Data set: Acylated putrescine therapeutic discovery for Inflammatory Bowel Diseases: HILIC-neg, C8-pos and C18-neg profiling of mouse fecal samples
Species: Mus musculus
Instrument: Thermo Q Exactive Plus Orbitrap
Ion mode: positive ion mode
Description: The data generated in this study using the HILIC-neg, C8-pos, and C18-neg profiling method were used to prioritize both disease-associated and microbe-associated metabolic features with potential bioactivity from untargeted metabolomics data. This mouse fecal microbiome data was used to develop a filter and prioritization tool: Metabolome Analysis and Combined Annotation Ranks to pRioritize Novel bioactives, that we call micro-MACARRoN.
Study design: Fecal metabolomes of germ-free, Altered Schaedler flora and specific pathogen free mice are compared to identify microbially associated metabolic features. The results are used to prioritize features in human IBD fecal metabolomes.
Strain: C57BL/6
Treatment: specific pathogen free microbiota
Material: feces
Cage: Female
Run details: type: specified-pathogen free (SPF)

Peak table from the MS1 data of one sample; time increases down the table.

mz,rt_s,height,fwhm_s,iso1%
681.564,535,3.8e5,4,50
716.531,535,3.4e5,6,-
716.281,535,3.2e5,6,61
836.958,535,1.2e6,7,-
589.480,535,5.5e5,4,40
705.412,535,4.0e5,3,85
680.258,535,3.7e5,7,-
669.251,535,3.7e5,9,-
834.601,536,4.3e5,4,58
763.569,536,4.1e5,5,48
668.751,536,5.6e5,7,-
586.541,536,5.6e5,5,39
885.657,536,3.9e5,7,-
601.423,537,1.4e6,6,45
750.558,537,1.2e6,6,-
613.423,537,7.2e5,5,45
792.590,537,5.9e5,4,-
610.484,537,5.5e5,4,-
385.383,537,4.9e5,6,32
751.549,537,3.6e5,4,-
622.540,537,3.6e5,4,34
744.598,537,1.4e6,5,49
627.496,537,4.0e5,4,39
658.246,537,3.3e5,6,-
870.981,537,3.3e5,6,-
540.535,538,1.2e6,4,36
339.289,538,8.3e5,6,23
657.994,538,5.6e5,7,-
728.641,538,3.6e5,5,60
735.553,538,3.3e5,4,-
523.509,538,6.3e5,4,38
357.300,538,5.8e5,4,23
585.486,538,4.2e5,4,37
657.744,538,6.1e5,7,-
360.324,539,1.8e6,8,24
563.504,539,1.6e6,4,39
808.583,539,1.4e6,4,56
744.554,539,1.2e6,3,36
768.591,539,1.2e6,4,49
580.530,539,7.4e5,4,42
